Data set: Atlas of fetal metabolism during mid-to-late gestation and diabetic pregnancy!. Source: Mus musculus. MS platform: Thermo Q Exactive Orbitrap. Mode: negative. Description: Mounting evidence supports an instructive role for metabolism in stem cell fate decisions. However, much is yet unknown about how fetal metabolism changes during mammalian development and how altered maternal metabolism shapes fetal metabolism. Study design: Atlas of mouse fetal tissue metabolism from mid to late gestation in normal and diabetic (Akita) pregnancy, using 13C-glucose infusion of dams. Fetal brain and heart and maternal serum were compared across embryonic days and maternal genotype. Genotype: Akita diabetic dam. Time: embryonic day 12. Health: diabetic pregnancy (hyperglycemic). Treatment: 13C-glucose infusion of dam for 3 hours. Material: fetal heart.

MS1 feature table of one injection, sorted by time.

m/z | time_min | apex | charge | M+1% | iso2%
284.0478 | 22.65 | 1.9e4 | - | - | -
182.8990 | 22.65 | 1.9e4 | - | - | -
371.9644 | 22.65 | 1.8e4 | - | - | -
350.0193 | 22.65 | 1.4e4 | - | - | -
440.0058 | 22.65 | 1.3e4 | - | - | -
415.9907 | 22.65 | 1.2e4 | - | - | -
140.0451 | 22.65 | 1.1e4 | - | - | -
330.0083 | 22.65 | 1.1e4 | - | - | -
126.0294 | 22.65 | 9.8e3 | - | - | -
334.0421 | 22.65 | 9.7e3 | - | - | -
138.0295 | 22.65 | 9.6e3 | - | - | -
521.9540 | 22.65 | 9.2e3 | - | - | -
139.0499 | 22.65 | 9.0e3 | - | - | -
154.9428 | 22.65 | 9.0e3 | - | - | -
109.0393 | 22.71 | 5.7e4 | - | - | -
83.0236 | 22.71 | 3.7e4 | - | - | -
136.0502 | 22.71 | 3.2e4 | - | - | -
148.0502 | 22.71 | 2.7e4 | - | - | -
121.0392 | 22.71 | 2.6e4 | - | - | -
132.0553 | 22.71 | 2.4e4 | - | - | -
134.0345 | 22.71 | 2.2e4 | - | - | -
122.0344 | 22.71 | 2.1e4 | - | - | -
107.0236 | 22.71 | 1.8e4 | - | - | -
152.0451 | 22.71 | 1.7e4 | - | - | -
95.0236 | 22.71 | 1.7e4 | - | - | -
411.9572 | 22.71 | 1.6e4 | - | - | -
110.0345 | 22.71 | 1.5e4 | - | - | -
150.0658 | 22.71 | 1.4e4 | - | - | -
99.0186 | 22.71 | 1.3e4 | - | - | -
138.0659 | 22.71 | 1.3e4 | - | - | -
111.0550 | 22.71 | 1.3e4 | - | - | -
124.0502 | 22.71 | 1.3e4 | - | - | -
108.0188 | 22.71 | 1.2e4 | - | - | -
82.0284 | 22.71 | 1.1e4 | - | - | -
118.0397 | 22.71 | 1.1e4 | - | - | -
120.0553 | 22.71 | 1.0e4 | - | - | -
175.0610 | 22.71 | 1.0e4 | - | - | -
418.0241 | 22.71 | 8.1e3 | - | - | -
106.0396 | 22.77 | 9.1e4 | - | - | -
166.0456 | 22.77 | 1.7e4 | - | - | -
336.8668 | 22.77 | 1.1e4 | - | - | -
101.0342 | 22.77 | 9.7e3 | - | - | -
105.0444 | 22.77 | 9.3e3 | - | - | -
194.9047 | 22.82 | 7.6e4 | - | - | -
143.9141 | 22.82 | 5.8e4 | - | - | -
117.9272 | 22.82 | 3.0e4 | - | - | -
311.2947 | 22.82 | 2.7e4 | - | - | -
305.2149 | 22.82 | 2.5e4 | - | - | -
354.8775 | 22.82 | 2.0e4 | - | - | -
114.9327 | 22.82 | 1.4e4 | - | - | -
234.1490 | 22.82 | 1.2e4 | - | - | -
134.9717 | 22.82 | 1.1e4 | - | - | -
251.9464 | 22.82 | 1.1e4 | - | - | -
283.2112 | 22.82 | 1.0e4 | - | - | -
283.2764 | 22.82 | 9.9e3 | - | - | -
120.0652 | 22.82 | 9.4e3 | - | - | -
311.1679 | 22.87 | 2.3e5 | 1 | 19 | 4
339.1987 | 22.87 | 1.4e5 | 1 | 22 | -
250.9470 | 22.87 | 9.9e4 | - | - | -
235.1205 | 22.87 | 7.9e4 | 1 | 14 | -
254.9185 | 22.87 | 7.1e4 | - | - | -
328.9241 | 22.87 | 4.8e4 | 1 | 19 | -
292.1912 | 22.87 | 3.6e4 | - | - | -
318.9036 | 22.87 | 2.8e4 | - | - | -
221.1537 | 22.87 | 2.6e4 | - | - | -
294.9108 | 22.87 | 2.5e4 | - | - | -
308.0567 | 22.87 | 2.2e4 | - | - | -
376.8593 | 22.87 | 1.9e4 | - | - | -
361.2590 | 22.87 | 1.8e4 | - | - | -
276.1960 | 22.87 | 1.6e4 | - | - | -
107.0348 | 22.87 | 1.6e4 | - | - | -
207.0109 | 22.87 | 1.5e4 | - | - | -
307.9945 | 22.87 | 1.5e4 | - | - | -
447.9948 | 22.87 | 1.4e4 | - | - | -
235.1331 | 22.87 | 1.4e4 | - | - | -
148.9511 | 22.87 | 1.3e4 | - | - | -
409.1657 | 22.87 | 1.3e4 | - | - | -
366.0464 | 22.87 | 1.1e4 | - | - | -
347.9866 | 22.87 | 1.1e4 | - | - | -
422.0079 | 22.87 | 9.5e3 | - | - | -
187.0604 | 22.87 | 9.2e3 | - | - | -
490.8726 | 22.93 | 8.6e4 | - | - | -
297.1522 | 22.93 | 8.6e4 | 1 | 15 | -
492.8696 | 22.93 | 7.3e4 | - | - | -
189.1304 | 22.93 | 7.1e4 | - | - | -
226.1802 | 22.93 | 4.9e4 | - | - | -
488.8758 | 22.93 | 4.4e4 | - | - | -
494.8667 | 22.93 | 3.4e4 | - | - | -
314.8851 | 22.93 | 2.6e4 | - | - | -
166.0765 | 22.93 | 2.2e4 | - | - | -
286.0126 | 22.93 | 1.9e4 | - | - | -
316.9063 | 22.93 | 1.7e4 | - | - | -
319.2303 | 22.93 | 1.4e4 | - | - | -
270.2515 | 22.93 | 1.4e4 | - | - | -
264.1597 | 22.93 | 1.2e4 | - | - | -
207.1379 | 22.93 | 1.2e4 | - | - | -
248.1648 | 22.93 | 1.1e4 | - | - | -
283.2472 | 22.93 | 1.1e4 | - | - | -
430.8696 | 22.93 | 1.0e4 | - | - | -
153.0907 | 22.93 | 9.5e3 | - | - | -
235.1806 | 22.98 | 1.2e5 | 1 | 15 | -
406.9011 | 22.98 | 2.4e4 | - | - | -
133.0644 | 22.98 | 2.3e4 | - | - | -
160.0753 | 22.98 | 2.2e4 | - | - | -
236.1648 | 22.98 | 2.1e4 | - | - | -
247.1808 | 22.98 | 2.1e4 | - | - | -
195.1017 | 22.98 | 1.4e4 | - | - | -
253.1438 | 22.98 | 1.3e4 | - | - | -
118.0076 | 22.98 | 1.2e4 | - | - | -
252.0317 | 22.98 | 1.1e4 | - | - | -
173.9563 | 22.98 | 8.6e3 | - | - | -
172.9915 | 22.98 | 8.5e3 | - | - | -
294.0621 | 22.98 | 8.5e3 | - | - | -
172.9567 | 23.04 | 7.5e4 | - | - | -
336.3263 | 23.04 | 4.6e4 | - | - | -
123.9006 | 23.04 | 4.1e4 | - | - | -
105.9345 | 23.04 | 3.9e4 | - | - | -
167.1177 | 23.04 | 3.5e4 | - | - | -
248.9724 | 23.04 | 3.0e4 | - | - | -
184.9511 | 23.04 | 2.3e4 | - | - | -
158.9104 | 23.04 | 1.9e4 | - | - | -
329.2872 | 23.04 | 1.8e4 | - | - | -
278.1865 | 23.04 | 1.7e4 | - | - | -
417.9744 | 23.04 | 1.6e4 | - | - | -
107.9327 | 23.04 | 1.5e4 | - | - | -
125.8988 | 23.04 | 1.4e4 | - | - | -
400.8665 | 23.04 | 1.4e4 | - | - | -
166.0213 | 23.04 | 1.2e4 | - | - | -
240.8699 | 23.04 | 1.2e4 | - | - | -
154.9459 | 23.04 | 1.1e4 | - | - | -
444.1972 | 23.04 | 9.7e3 | - | - | -
228.9310 | 23.09 | 1.4e5 | - | - | -
114.9348 | 23.09 | 9.8e4 | - | - | -
182.9909 | 23.09 | 8.1e4 | - | - | -
294.9027 | 23.09 | 4.8e4 | - | - | -
182.9302 | 23.09 | 4.7e4 | - | - | -
116.9330 | 23.09 | 4.3e4 | - | - | -
334.8953 | 23.09 | 3.0e4 | - | - | -
184.9891 | 23.09 | 2.7e4 | - | - | -
163.1114 | 23.09 | 2.7e4 | - | - | -
182.9452 | 23.09 | 2.6e4 | - | - | -
312.9139 | 23.09 | 2.2e4 | - | - | -
160.9102 | 23.09 | 2.0e4 | - | - | -
233.1902 | 23.09 | 1.8e4 | - | - | -
272.9212 | 23.09 | 1.5e4 | - | - | -
193.0968 | 23.09 | 1.3e4 | - | - | -
125.8978 | 23.09 | 1.2e4 | - | - | -
169.1220 | 23.09 | 1.2e4 | - | - | -
167.0811 | 23.09 | 1.1e4 | - | - | -
184.9255 | 23.09 | 9.9e3 | - | - | -
123.0437 | 23.09 | 9.8e3 | - | - | -
185.0266 | 23.09 | 9.7e3 | - | - | -
166.0250 | 23.09 | 7.6e3 | - | - | -
290.9015 | 23.15 | 1.8e4 | - | - | -
147.0286 | 23.15 | 1.3e4 | - | - | -
112.0026 | 23.21 | 7.9e3 | - | - | -
371.9739 | 23.21 | 7.5e3 | - | - | -
139.0056 | 23.27 | 3.3e4 | - | - | -
120.0440 | 23.27 | 2.3e4 | - | - | -
146.9646 | 23.27 | 1.3e4 | - | - | -
101.9794 | 23.27 | 1.2e4 | - | - | -
349.9919 | 23.27 | 9.0e3 | - | - | -
213.0658 | 23.32 | 1.3e4 | - | - | -
461.0608 | 23.32 | 8.6e3 | - | - | -
156.0111 | 23.32 | 8.2e3 | - | - | -
182.8981 | 23.39 | 2.9e4 | - | - | -
412.9852 | 23.39 | 7.8e3 | - | - | -
182.9547 | 23.44 | 8.0e4 | - | - | -
224.9294 | 23.44 | 2.7e4 | - | - | -
94.9690 | 23.44 | 8.4e3 | - | - | -
88.9866 | 23.44 | 8.2e3 | - | - | -
223.0275 | 23.50 | 8.8e3 | - | - | -
167.0525 | 23.57 | 1.9e4 | - | - | -
126.9036 | 23.57 | 1.0e4 | - | - | -
136.0390 | 23.57 | 9.7e3 | - | - | -
200.9107 | 23.57 | 9.3e3 | - | - | -
292.8969 | 23.57 | 8.3e3 | - | - | -
238.8692 | 23.57 | 7.9e3 | - | - | -
184.9861 | 23.63 | 2.9e4 | - | - | -
182.9393 | 23.63 | 2.7e4 | - | - | -
79.9555 | 23.69 | 3.0e4 | - | - | -
162.8920 | 23.69 | 1.3e4 | - | - | -
226.9249 | 23.69 | 1.1e4 | - | - | -
184.9368 | 23.74 | 6.2e4 | - | - | -
167.0524 | 23.74 | 2.3e4 | - | - | -
373.9804 | 23.74 | 1.4e4 | - | - | -
185.0263 | 23.74 | 1.2e4 | - | - | -
457.9988 | 23.74 | 8.3e3 | - | - | -
234.8713 | 23.74 | 8.1e3 | - | - | -
398.0199 | 23.81 | 1.6e4 | - | - | -
156.8936 | 23.81 | 9.5e3 | - | - | -
199.1442 | 23.81 | 9.4e3 | - | - | -
183.0304 | 23.86 | 3.6e4 | - | - | -
159.8926 | 23.86 | 8.6e3 | - | - | -
488.8753 | 23.86 | 7.4e3 | - | - | -
106.0396 | 23.92 | 1.8e5 | - | - | -
139.9367 | 23.92 | 4.0e4 | - | - | -
109.0393 | 23.92 | 3.7e4 | - | - | -
91.0287 | 23.92 | 2.4e4 | - | - | -
139.0750 | 23.92 | 9.2e3 | - | - | -
